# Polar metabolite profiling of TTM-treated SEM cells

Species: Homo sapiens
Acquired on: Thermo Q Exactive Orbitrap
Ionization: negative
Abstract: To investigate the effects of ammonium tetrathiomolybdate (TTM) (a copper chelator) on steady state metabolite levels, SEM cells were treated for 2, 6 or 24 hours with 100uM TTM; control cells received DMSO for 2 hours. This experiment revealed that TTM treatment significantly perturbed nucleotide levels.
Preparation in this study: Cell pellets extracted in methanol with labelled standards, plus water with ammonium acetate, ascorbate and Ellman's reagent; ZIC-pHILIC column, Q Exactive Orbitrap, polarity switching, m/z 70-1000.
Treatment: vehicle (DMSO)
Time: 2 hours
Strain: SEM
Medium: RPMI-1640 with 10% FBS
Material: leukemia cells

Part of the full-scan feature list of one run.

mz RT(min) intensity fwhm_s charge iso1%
551.017 3.08 7.2e5 12 - -
234.061 3.08 6.0e5 16 - -
282.061 3.08 5.1e5 16 - -
285.061 3.08 4.8e5 27 - -
363.108 3.08 4.0e5 21 - -
164.035 3.08 3.7e5 34 - -
276.044 3.08 3.6e5 14 - -
322.980 3.08 3.3e5 15 - -
427.043 3.08 2.4e5 8 - -
233.066 3.08 2.4e5 14 - -
365.044 3.08 2.0e5 13 - -
166.998 3.08 2.0e5 9 - -
183.029 3.10 1.4e6 16 - -
243.050 3.10 1.0e6 31 - -
317.087 3.10 5.2e5 14 - -
413.029 3.10 4.3e5 9 - -
171.066 3.10 2.5e5 52 - -
171.029 3.12 1.0e6 17 - -
319.969 3.12 5.4e5 18 - -
85.029 3.12 3.6e5 29 - -
73.029 3.12 3.1e5 20 - -
345.083 3.12 2.4e5 17 - -
262.017 3.12 2.2e5 8 - -
124.991 3.14 2.6e6 12 - -
275.040 3.14 2.5e6 17 - -
156.958 3.14 2.4e6 7 - -
231.050 3.14 1.0e6 21 - -
117.019 3.14 7.8e5 17 - -
289.056 3.14 4.7e5 35 - -
214.035 3.14 3.4e5 8 - -
158.046 3.14 2.8e5 18 - -
365.974 3.16 3.1e6 18 - -
327.028 3.16 9.6e5 23 - -
107.061 3.16 7.6e5 10 - -
165.030 3.16 5.7e5 22 - -
154.999 3.16 5.5e5 13 - -
247.045 3.16 5.0e5 21 - -
183.077 3.16 3.2e5 14 - -
264.072 3.16 2.8e5 12 - -
908.835 3.16 2.8e5 8 - -
151.051 3.18 1.5e6 21 - -
886.855 3.18 7.2e5 14 - -
271.045 3.18 6.6e5 48 - -
301.056 3.18 5.8e5 22 - -
170.009 3.18 4.7e5 14 - -
258.061 3.18 4.1e5 13 - -
367.970 3.18 4.0e5 13 - -
89.024 3.20 9.6e5 16 - -
426.286 3.20 7.4e5 49 - -
152.982 3.20 5.5e5 8 - -
203.056 3.20 5.0e5 11 - -
400.948 3.20 4.7e5 16 - -
161.009 3.20 4.4e5 8 - -
210.012 3.20 2.9e5 13 - -
153.067 3.22 2.6e6 14 - -
147.030 3.22 1.4e6 16 - -
448.918 3.22 1.2e6 23 - -
526.860 3.22 9.7e5 22 - -
552.934 3.22 4.4e5 14 - -
171.004 3.22 3.3e5 16 - -
892.838 3.22 2.8e5 7 - -
155.035 3.24 8.7e5 29 - -
187.024 3.24 6.6e5 7 - -
159.066 3.24 4.9e5 13 - -
256.046 3.24 3.4e5 15 - -
151.997 3.24 3.0e5 62 - -
121.040 3.26 3.2e6 17 - -
380.055 3.26 1.0e6 31 - -
608.887 3.26 4.3e5 11 - -
149.993 3.26 3.5e5 27 - -
209.009 3.28 2.6e6 17 - -
876.866 3.28 2.1e6 16 1 37
426.984 3.28 1.0e6 22 - -
139.981 3.28 5.9e5 15 - -
181.991 3.28 5.8e5 16 - -
215.056 3.28 5.5e5 35 - -
193.003 3.28 4.3e5 15 - -
217.035 3.28 3.7e5 16 - -
82.983 3.28 2.9e5 10 - -
123.056 3.30 3.0e6 18 - -
261.958 3.30 2.5e6 26 - -
166.050 3.30 1.1e6 20 - -
133.040 3.30 6.7e5 14 - -
169.987 3.30 5.1e5 13 - -
858.881 3.30 4.6e5 9 - -
187.964 3.30 4.3e5 10 - -
181.014 3.30 2.6e5 10 - -
127.971 3.31 1.4e6 25 - -
185.960 3.33 2.1e6 30 - -
426.897 3.33 2.0e6 24 - -
430.939 3.33 1.7e6 21 - -
106.736 3.33 1.5e6 24 - -
108.975 3.33 1.3e6 24 - -
290.956 3.33 1.2e6 17 - -
426.889 3.33 1.2e6 14 - -
184.954 3.33 9.8e5 9 - -
428.902 3.33 8.1e5 14 - -
140.971 3.33 5.3e5 17 - -
404.928 3.33 4.7e5 20 - -
190.969 3.35 1.5e6 20 - -
308.959 3.35 9.6e5 18 - -
167.035 3.35 6.1e5 38 - -
94.990 3.35 3.6e5 7 - -
200.955 3.37 2.2e6 30 - -
139.963 3.37 1.6e6 22 - -
138.968 3.39 2.5e6 44 - -
857.884 3.39 1.1e6 13 - -
152.982 3.39 1.0e6 13 - -
116.964 3.39 4.8e5 16 - -
212.964 3.41 3.3e6 25 - -
302.966 3.41 1.8e6 21 - -
92.014 3.41 1.3e6 21 - -
125.997 3.41 8.0e5 14 - -
109.040 3.41 7.6e5 23 - -
179.990 3.41 5.5e5 28 - -
155.976 3.43 3.2e6 87 - -
82.996 3.43 2.8e6 61 - -
128.964 3.43 2.5e6 32 - -
144.958 3.43 1.2e6 21 - -
111.056 3.43 1.2e6 15 - -
143.958 3.43 4.8e5 17 - -
113.960 3.45 1.6e6 24 - -
141.955 3.45 1.4e6 24 - -
187.960 3.45 1.2e6 21 - -
291.948 3.45 9.4e5 22 - -
230.961 3.45 7.9e5 13 - -
95.014 3.45 7.5e5 16 - -
184.061 3.47 1.8e6 8 - -
84.975 3.47 9.9e5 8 - -
175.024 3.47 9.7e5 13 - -
137.978 3.47 6.0e5 21 - -
156.966 3.49 2.2e6 23 - -
844.894 3.49 2.0e6 10 - -
105.021 3.49 9.5e5 22 - -
293.952 3.49 8.1e5 20 - -
155.962 3.51 1.9e6 16 - -
137.035 3.51 8.8e5 9 - -
825.911 3.54 2.0e6 14 - -
494.889 3.58 3.3e6 21 - -
109.987 3.60 9.8e5 14 - -
256.973 3.66 2.3e6 10 - -
154.003 3.66 2.3e6 11 - -
394.756 3.66 1.7e6 11 - -
170.991 3.68 2.2e6 10 - -
243.984 3.70 2.3e6 6 - -
138.991 3.72 2.8e6 15 - -
261.989 3.75 2.6e6 17 - -
395.007 3.77 3.0e6 16 - -
91.730 3.79 1.7e6 17 - -
171.996 3.81 2.4e6 5 - -
230.994 3.81 1.9e6 18 - -
207.982 3.83 3.1e6 16 - -
395.941 3.83 2.7e6 14 - -
416.946 3.83 2.4e6 20 - -
395.173 3.85 2.2e6 24 - -
173.006 3.87 2.7e6 22 - -
94.996 3.95 3.1e6 17 - -
236.968 3.95 1.9e6 10 - -
202.013 3.97 1.8e6 15 - -
178.987 3.98 3.2e6 46 - -
261.989 3.98 2.6e6 6 - -
241.974 4.00 2.8e6 16 - -
258.095 4.02 2.6e6 17 - -
91.730 4.02 2.2e6 9 - -
243.984 4.04 3.0e6 13 - -
233.976 4.04 3.0e6 25 - -
75.009 4.06 2.4e6 11 - -
139.023 4.08 1.7e6 11 - -
246.984 4.10 2.8e6 45 - -
156.001 4.10 2.4e6 9 - -
154.003 4.12 3.3e6 14 - -
214.995 4.12 3.1e6 38 - -
138.968 4.14 3.4e6 20 - -
105.022 4.16 1.9e6 13 - -
812.921 4.20 3.0e6 48 - -
197.991 4.20 2.9e6 25 - -
141.985 4.21 2.3e6 17 - -
230.994 4.25 2.6e6 13 - -
173.006 4.27 3.1e6 6 - -
154.993 4.31 3.0e6 15 - -
140.990 4.33 2.7e6 37 - -
168.045 4.35 3.1e6 37 - -
91.731 4.35 2.4e6 26 - -
153.990 4.35 1.7e6 38 - -
207.982 4.43 3.0e6 23 - -
156.001 4.44 3.1e6 9 - -
230.994 4.44 2.9e6 35 - -
812.921 4.46 3.3e6 9 - -
235.977 4.48 3.4e6 64 - -
189.979 4.54 2.5e6 12 - -
78.905 4.56 2.3e6 84 - -
176.983 4.66 2.1e6 14 - -
184.022 4.69 3.0e6 66 - -
229.015 4.71 2.3e6 12 - -
170.991 4.73 3.2e6 17 - -
233.976 4.73 3.1e6 46 - -
154.993 4.73 2.8e6 29 - -
207.982 4.75 3.0e6 21 - -
241.973 4.75 2.2e6 22 - -
88.107 4.77 2.7e6 35 - -
197.991 4.81 3.3e6 24 - -
205.974 4.81 3.0e6 13 - -
176.983 4.81 2.5e6 10 - -
178.986 4.83 3.1e6 7 - -
218.990 4.83 2.6e6 12 - -
138.991 4.85 3.4e6 14 - -
258.093 4.87 2.6e6 18 - -
201.996 4.87 2.4e6 10 - -
257.871 4.87 2.0e6 10 - -
200.013 4.89 3.0e6 15 - -
269.030 4.89 2.5e6 26 - -
173.006 4.89 2.4e6 30 - -
120.999 4.90 2.7e6 11 - -
156.001 4.90 2.3e6 17 - -
126.986 4.92 2.9e6 17 - -
167.035 4.96 2.0e6 5 - -
196.040 4.96 1.7e6 13 - -
138.002 4.98 2.2e6 15 - -
84.332 4.98 1.3e6 6 - -
230.008 5.00 1.9e6 23 - -
199.022 5.00 1.8e6 14 - -
243.990 5.00 1.7e6 9 - -
198.984 5.00 1.3e6 9 - -
217.020 5.02 2.1e6 33 - -
494.889 5.04 2.1e6 39 - -
790.968 5.04 1.8e6 10 - -
261.989 5.04 1.7e6 17 - -
75.008 5.04 1.3e6 10 - -
80.965 5.06 2.5e6 31 - -
247.977 5.06 1.0e6 7 - -
129.019 5.08 1.4e6 18 - -
395.173 5.10 1.8e6 36 - -
259.998 5.10 1.1e6 9 - -
228.950 5.12 1.9e6 64 - -
257.870 5.12 1.7e6 14 - -
199.990 5.12 1.4e6 12 - -
625.950 5.15 1.9e6 14 - -
214.995 5.17 2.3e6 17 - -
188.983 5.17 1.5e6 23 - -
255.232 5.19 2.0e6 55 - -
178.987 5.19 1.6e6 9 - -
157.061 5.23 1.1e6 9 - -
156.996 5.25 1.4e6 8 - -
202.986 5.25 1.2e6 10 - -
230.994 5.25 1.1e6 10 - -
171.004 5.27 2.7e6 33 - -
154.981 5.27 8.4e5 18 - -
212.017 5.29 1.4e6 7 - -
306.054 5.29 1.0e6 35 - -
199.022 5.31 1.4e6 15 - -
273.998 5.31 7.5e5 9 - -
167.004 5.31 7.2e5 10 - -
394.907 5.33 1.6e6 7 - -
196.040 5.33 9.9e5 13 - -
147.014 5.33 8.7e5 7 - -
566.977 5.35 8.4e5 8 - -
197.982 5.36 1.1e6 8 - -
143.107 5.36 7.5e5 16 - -
761.969 5.38 8.6e5 9 - -
306.970 5.40 1.9e6 9 - -
157.123 5.40 1.2e6 164 - -
94.996 5.40 7.5e5 7 - -
270.061 5.42 1.5e6 21 - -
184.061 5.42 8.1e5 14 - -
205.973 5.42 6.8e5 22 - -
335.061 5.44 3.3e6 54 - -
395.014 5.44 1.5e6 18 - -
261.973 5.44 1.1e6 6 - -
155.976 5.44 6.6e5 21 - -
100.040 5.46 9.5e5 47 - -
283.263 5.46 8.1e5 39 - -
168.030 5.46 7.5e5 10 - -
271.034 5.46 6.9e5 5 - -
395.940 5.48 1.9e6 24 - -
134.007 5.48 9.9e5 12 - -
566.977 5.50 8.3e5 21 - -
214.995 5.50 8.3e5 15 - -
186.956 5.50 7.2e5 31 - -
228.996 5.52 7.2e5 25 - -
149.045 5.54 1.6e6 16 - -
117.019 5.54 1.2e6 29 - -
258.975 5.54 8.5e5 10 - -
101.024 5.56 3.3e6 21 - -
155.035 5.56 6.9e5 30 - -
159.030 5.56 5.6e5 8 - -
625.950 5.58 1.8e6 69 1 40
247.062 5.58 1.6e6 8 - -
229.082 5.58 8.5e5 21 - -
307.083 5.58 7.3e5 14 - -
173.045 5.58 6.4e5 20 - -
115.040 5.58 5.9e5 20 - -
71.014 5.59 6.4e5 8 - -
303.053 5.59 5.1e5 6 - -
154.014 5.61 1.7e6 58 - -
73.029 5.61 1.3e6 20 - -
119.035 5.61 8.9e5 23 - -
320.066 5.61 8.4e5 16 - -
460.903 5.63 8.1e5 22 - -
139.023 5.63 7.1e5 20 - -
154.981 5.63 5.0e5 13 - -
125.024 5.65 1.1e6 18 - -
394.759 5.65 1.1e6 15 - -
459.912 5.65 8.8e5 17 - -
310.977 5.65 7.6e5 14 - -
828.894 5.67 7.1e5 8 - -
197.991 5.67 6.7e5 9 - -
116.035 5.71 6.6e5 9 - -
98.024 5.73 2.4e6 46 - -
394.876 5.73 8.0e5 17 - -
229.976 5.73 7.1e5 16 - -
822.911 5.75 3.3e6 26 - -
292.964 5.75 2.7e6 36 - -
429.935 5.75 1.4e6 40 - -
395.180 5.75 1.3e6 21 - -
394.915 5.75 1.1e6 5 - -
201.020 5.75 6.0e5 13 - -
84.332 5.75 5.0e5 9 - -
145.014 5.77 1.2e6 17 - -
142.963 5.77 7.1e5 23 - -
219.175 5.79 1.1e6 37 - -
237.124 5.79 6.6e5 9 - -
129.092 5.79 4.4e5 9 - -
689.026 5.81 9.0e5 25 - -
301.056 5.81 8.9e5 13 - -
84.331 5.81 4.2e5 9 - -
201.001 5.83 8.3e5 10 - -
761.969 5.83 6.6e5 17 - -
259.045 5.83 5.3e5 15 - -
173.009 5.84 3.1e6 9 - -
416.946 5.84 2.7e6 97 - -
153.992 5.84 1.9e6 29 - -
245.971 5.84 6.6e5 7 - -
321.062 5.86 2.6e6 25 - -
395.940 5.86 1.5e6 9 - -
159.029 5.86 1.4e6 21 - -
113.024 5.86 6.7e5 18 - -
174.001 5.88 4.8e5 14 - -
338.957 5.90 3.2e6 30 - -
813.923 5.90 2.0e6 53 1 54
823.914 5.90 1.7e6 18 1 54
84.332 5.90 6.6e5 9 - -
168.030 5.90 3.9e5 12 - -
154.057 5.92 1.1e6 17 - -
201.981 5.92 6.6e5 31 - -
134.007 5.92 5.8e5 13 - -
790.998 5.96 1.1e6 7 - -
232.992 5.96 9.1e5 23 - -
123.986 5.96 6.2e5 24 - -
172.022 5.98 1.1e6 21 - -
232.985 5.98 8.0e5 17 - -
257.963 6.00 1.2e6 20 - -
141.019 6.00 8.1e5 14 - -
243.989 6.02 6.5e5 15 - -
201.088 6.04 2.5e6 15 - -
154.995 6.04 1.4e6 9 - -
154.003 6.04 1.2e6 37 - -
257.995 6.06 2.8e6 22 - -
201.001 6.07 1.0e6 14 - -
124.986 6.07 7.2e5 10 - -
352.980 6.09 1.0e6 27 - -
152.984 6.09 8.5e5 25 - -
115.076 6.11 1.1e6 80 - -
107.991 6.13 2.3e6 33 - -
395.940 6.13 1.9e6 20 - -
395.014 6.13 1.7e6 43 - -
396.939 6.13 1.2e6 22 - -
145.014 6.13 1.0e6 32 - -
257.993 6.15 2.5e6 25 - -
214.986 6.15 8.1e5 10 - -
98.993 6.15 6.2e5 56 - -
76.748 6.15 5.5e5 9 - -
394.915 6.17 2.0e6 33 - -
395.180 6.17 1.5e6 20 - -
394.758 6.17 1.5e6 24 - -
396.933 6.17 1.5e6 22 - -
395.037 6.17 7.7e5 10 - -
392.687 6.17 6.5e5 13 - -
139.985 6.17 6.5e5 15 - -
791.015 6.19 1.6e6 33 - -
154.995 6.19 1.4e6 8 - -
138.988 6.19 9.9e5 26 - -
212.983 6.19 8.7e5 10 - -
139.023 6.19 8.5e5 20 - -
189.991 6.19 8.3e5 31 - -
153.992 6.21 1.5e6 13 - -
307.008 6.21 6.5e5 13 - -
256.973 6.21 6.0e5 20 - -
244.007 6.21 5.3e5 17 - -
157.061 6.23 1.6e6 20 - -
88.107 6.23 7.1e5 15 - -
395.171 6.25 1.5e6 25 - -
143.107 6.25 9.9e5 106 - -
174.983 6.27 6.9e5 12 - -
139.051 6.29 1.4e6 16 - -
394.892 6.29 1.2e6 9 - -
277.989 6.31 1.9e6 35 - -
154.996 6.32 9.8e5 14 - -
399.959 6.32 9.5e5 13 - -
366.970 6.32 8.3e5 20 - -
101.060 6.34 8.1e5 72 - -
